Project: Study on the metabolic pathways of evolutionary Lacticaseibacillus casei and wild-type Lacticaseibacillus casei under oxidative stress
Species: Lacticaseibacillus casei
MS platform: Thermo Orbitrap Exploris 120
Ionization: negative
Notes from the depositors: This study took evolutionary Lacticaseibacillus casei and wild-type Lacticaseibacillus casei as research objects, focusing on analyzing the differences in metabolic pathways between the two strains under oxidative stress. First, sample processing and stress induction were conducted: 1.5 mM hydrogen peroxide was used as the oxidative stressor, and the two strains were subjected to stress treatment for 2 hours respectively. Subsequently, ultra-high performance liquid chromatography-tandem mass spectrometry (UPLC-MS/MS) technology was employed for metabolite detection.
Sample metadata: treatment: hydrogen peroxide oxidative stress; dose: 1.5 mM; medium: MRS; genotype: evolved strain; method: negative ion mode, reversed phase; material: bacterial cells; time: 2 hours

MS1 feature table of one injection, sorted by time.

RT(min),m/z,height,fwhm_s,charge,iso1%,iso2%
3.32,456.2104,7.4e5,5,-,-,-
3.32,573.3619,4.6e5,1,-,-,-
3.32,452.2505,4.5e5,2,-,-,-
3.32,444.2465,4.3e5,5,-,-,-
3.32,358.1623,4.2e5,3,-,-,-
3.32,556.2266,4.2e5,5,-,-,-
3.32,381.2139,4.1e5,2,-,-,-
3.32,298.1411,3.1e6,2,1,16,-
3.32,624.3371,1.8e6,2,1,31,-
3.32,740.3591,9.8e5,2,-,-,-
3.32,714.3316,7.4e5,3,-,-,-
3.32,689.2914,5.4e5,2,-,-,-
3.32,853.4093,5.4e5,2,1,47,-
3.32,334.1178,5.1e5,2,-,-,-
3.33,786.4017,9.1e5,2,1,44,-
3.33,810.4025,8.8e5,2,1,42,-
3.33,651.2557,8.7e5,2,1,38,-
3.33,548.2350,4.3e5,3,-,-,-
3.33,324.1571,2.8e6,2,1,16,-
3.33,546.7350,2.3e6,2,2,66,-
3.33,243.1716,1.5e6,2,-,-,-
3.33,322.1147,1.4e6,3,1,18,-
3.33,314.1361,9.3e5,4,-,-,-
3.33,739.3639,7.7e5,3,-,-,-
3.33,553.2635,6.6e5,3,-,-,-
3.33,573.3261,6.5e5,2,-,-,-
3.33,433.1365,5.7e5,2,-,-,-
3.33,324.1930,5.5e5,4,-,-,-
3.33,371.1568,5.2e5,2,-,-,-
3.33,709.3540,4.4e5,2,-,-,-
3.34,356.1465,1.3e6,2,1,17,-
3.34,284.1254,1.2e6,2,-,-,-
3.34,611.2679,7.9e5,2,1,39,-
3.34,612.3006,7.5e5,3,-,-,-
3.34,449.2044,5.5e5,6,-,-,-
3.34,235.1090,4.3e5,2,-,-,-
3.34,752.3962,4.2e5,2,-,-,-
3.34,260.1043,2.2e6,2,1,15,-
3.34,252.0880,1.4e6,2,-,-,-
3.34,287.1251,9.0e5,3,-,-,-
3.34,655.3429,7.6e5,3,-,-,-
3.34,539.2844,7.2e5,2,-,-,-
3.34,470.1910,5.8e5,3,-,-,-
3.34,318.1100,5.3e5,2,-,-,-
3.35,744.3406,3.0e6,2,1,39,11
3.35,509.2733,1.3e6,2,1,30,-
3.35,869.4395,1.3e6,2,1,47,20
3.35,596.2696,1.3e6,3,1,28,-
3.35,293.1510,7.2e5,2,-,-,-
3.35,187.0726,7.1e5,2,-,-,-
3.35,406.1986,4.8e5,2,-,-,-
3.35,230.1148,4.7e5,2,-,-,-
3.35,693.3223,2.0e6,2,1,34,-
3.35,175.0613,1.0e6,2,-,-,-
3.35,551.3206,1.0e6,2,1,35,-
3.35,802.9072,8.2e5,3,2,94,-
3.35,388.1516,4.7e5,2,-,-,-
3.35,259.0939,4.6e5,2,-,-,-
3.35,274.1201,4.4e5,2,-,-,-
3.36,632.2695,3.3e6,2,1,31,9
3.36,330.2037,3.1e6,3,1,16,-
3.36,299.1153,1.1e6,2,1,20,-
3.36,804.3547,9.9e5,3,1,43,-
3.36,433.2106,8.5e5,3,-,-,-
3.36,325.1197,8.2e5,2,-,-,-
3.36,919.9198,7.1e5,3,2,76,-
3.36,834.9245,5.3e5,2,2,76,-
3.36,509.2381,5.2e5,3,-,-,-
3.36,765.3436,5.1e5,3,1,42,-
3.36,350.1723,5.0e5,2,-,-,-
3.36,528.2672,4.7e5,3,-,-,-
3.36,680.7885,4.2e5,2,2,102,-
3.36,696.3960,4.2e5,2,-,-,-
3.36,769.8495,4.1e5,3,1,49,-
3.37,443.1787,3.1e6,3,1,20,-
3.37,555.3160,2.1e6,2,1,29,-
3.37,271.1666,1.8e6,8,-,-,-
3.37,557.2948,7.0e5,2,-,-,-
3.37,721.3900,5.6e5,2,1,39,-
3.37,316.1881,2.7e6,6,1,14,-
3.37,610.2852,2.1e6,2,1,31,-
3.37,598.3214,1.9e6,2,1,23,-
3.37,491.2184,1.5e6,2,1,35,-
3.37,401.2406,1.3e6,2,1,25,-
3.37,911.9212,7.7e5,3,2,97,-
3.37,498.2942,4.9e5,2,-,-,-
3.37,470.2619,4.2e5,4,-,-,-
3.38,866.3912,2.0e6,3,1,46,14
3.38,342.1671,1.7e6,2,1,14,-
3.38,415.2203,8.2e5,9,1,25,-
3.38,486.2572,6.8e5,8,1,25,-
3.38,405.2247,6.5e5,3,-,-,-
3.38,872.9185,6.0e5,2,2,98,-
3.38,339.1661,5.0e5,2,-,-,-
3.38,823.7998,4.4e5,3,-,-,-
3.38,553.2313,3.2e6,4,1,34,11
3.38,805.4224,1.9e6,2,1,42,12
3.38,922.4293,1.1e6,2,1,51,-
3.38,678.2988,7.6e5,2,2,74,-
3.38,637.3573,6.5e5,2,1,42,-
3.38,863.7827,5.6e5,5,1,42,-
3.38,738.3264,5.0e5,2,-,-,-
3.38,445.2307,4.7e5,14,-,-,-
3.39,770.3720,2.2e6,3,-,-,-
3.39,726.3803,1.8e6,2,1,35,10
3.39,697.3176,1.6e6,3,1,32,-
3.39,312.1568,1.4e6,2,1,14,-
3.39,778.4115,1.4e6,2,1,44,-
3.39,771.3528,1.0e6,2,1,46,-
3.39,227.1403,9.4e5,2,-,-,-
3.39,826.3976,8.3e5,5,1,46,-
3.39,636.3009,3.5e6,2,1,32,7
3.39,355.1625,3.0e6,3,1,15,-
3.39,592.2665,2.9e6,2,1,27,8
3.39,733.3173,2.2e6,3,1,39,12
3.39,682.3413,2.0e6,2,1,41,11
3.39,344.1828,2.0e6,6,-,-,-
3.39,545.2836,1.7e6,3,1,40,-
3.39,545.2382,1.0e6,2,1,36,-
3.39,263.1406,8.1e5,2,-,-,-
3.39,575.2838,5.9e5,2,-,-,-
3.39,558.2788,4.9e5,2,-,-,-
3.39,895.3852,4.8e5,2,2,85,-
3.39,537.3054,4.4e5,2,-,-,-
3.39,447.1894,4.2e5,7,-,-,-
3.39,401.2046,1.1e6,4,1,19,-
3.39,378.2036,5.1e5,2,-,-,-
3.39,864.2840,4.8e5,4,-,-,-
3.39,739.3277,4.5e5,3,-,-,-
3.39,685.3535,4.5e5,2,-,-,-
3.39,475.2573,4.4e5,2,-,-,-
3.39,535.2889,4.3e5,2,-,-,-
3.40,300.1932,3.2e6,2,1,14,-
3.40,887.4283,2.5e6,2,1,51,16
3.40,358.1985,2.0e6,5,1,20,-
3.40,720.3044,1.9e6,2,1,40,-
3.40,711.3332,1.2e6,2,1,26,-
3.40,189.0770,1.2e6,2,-,-,-
3.40,374.1570,6.9e5,2,-,-,-
3.40,812.4442,6.1e5,2,1,48,-
3.40,181.0620,4.6e5,2,-,-,-
3.40,419.2074,4.5e5,2,-,-,-
3.40,336.1697,4.2e5,2,-,-,-
3.40,626.3162,3.6e6,3,1,31,8
3.40,769.3753,1.5e6,3,-,-,-
3.40,843.8139,1.0e6,2,2,76,-
3.40,465.1991,8.4e5,2,-,-,-
3.40,223.1090,8.3e5,2,-,-,-
3.40,303.1200,5.9e5,2,-,-,-
3.40,774.3912,5.4e5,2,1,34,-
3.40,657.3228,5.3e5,2,-,-,-
3.41,640.3319,3.2e6,2,1,28,-
3.41,567.2790,9.2e5,2,-,-,-
3.41,962.4551,8.1e5,2,2,93,-
3.41,388.1726,6.9e5,2,-,-,-
3.41,631.3108,6.6e5,2,1,42,-
3.41,656.3257,6.4e5,5,-,-,-
3.41,473.2259,6.0e5,5,-,-,-
3.41,389.1461,5.6e5,2,-,-,-
3.41,669.3119,5.5e5,2,1,54,-
3.41,187.0726,5.1e5,2,-,-,-
3.41,794.8435,4.6e5,2,2,63,-
3.41,137.0245,4.5e5,3,-,-,-
3.41,608.3420,2.8e6,2,1,30,-
3.41,665.3640,2.0e6,2,1,35,-
3.41,188.0930,2.0e6,2,-,-,-
3.41,690.3112,1.9e6,2,1,37,-
3.41,441.2000,1.6e6,3,1,20,-
3.41,215.1039,1.2e6,2,-,-,-
3.41,272.1043,8.5e5,2,-,-,-
3.41,741.3798,8.1e5,2,1,40,-
3.41,178.0512,8.0e5,4,-,-,-
3.41,413.1684,7.0e5,4,1,20,-
3.41,202.0723,7.0e5,3,-,-,-
3.41,702.3331,6.4e5,2,-,-,-
3.41,479.2149,5.5e5,2,1,41,-
3.41,565.2635,4.6e5,3,-,-,-
3.42,854.4279,2.1e6,3,1,41,15
3.42,243.1716,1.5e6,3,1,16,-
3.42,811.4220,1.0e6,2,-,-,-
3.42,318.1464,7.1e5,3,-,-,-
3.42,324.1571,5.5e5,3,-,-,-
3.42,387.2252,4.7e5,5,-,-,-
3.42,630.3012,4.5e5,3,-,-,-
3.42,377.1938,4.5e5,2,-,-,-
3.42,527.2841,2.7e6,2,1,23,-
3.42,655.3431,2.0e6,2,1,28,-
3.42,893.4396,8.2e5,2,1,58,-
3.42,568.2615,8.0e5,2,1,42,-
3.42,413.2044,7.0e5,3,-,-,-
3.42,544.2813,5.8e5,2,-,-,-
3.42,79.3135,4.6e5,2,-,-,-
3.43,779.8809,2.7e6,3,2,82,-
3.43,328.2246,1.7e6,3,1,17,-
3.43,298.0936,1.6e6,4,1,16,-
3.43,648.3141,8.2e5,2,1,41,30
3.43,487.2412,4.9e5,7,-,-,-
3.43,843.3377,4.7e5,2,-,-,-
3.43,490.1950,3.2e6,2,1,22,-
3.43,425.2046,2.9e6,2,1,20,-
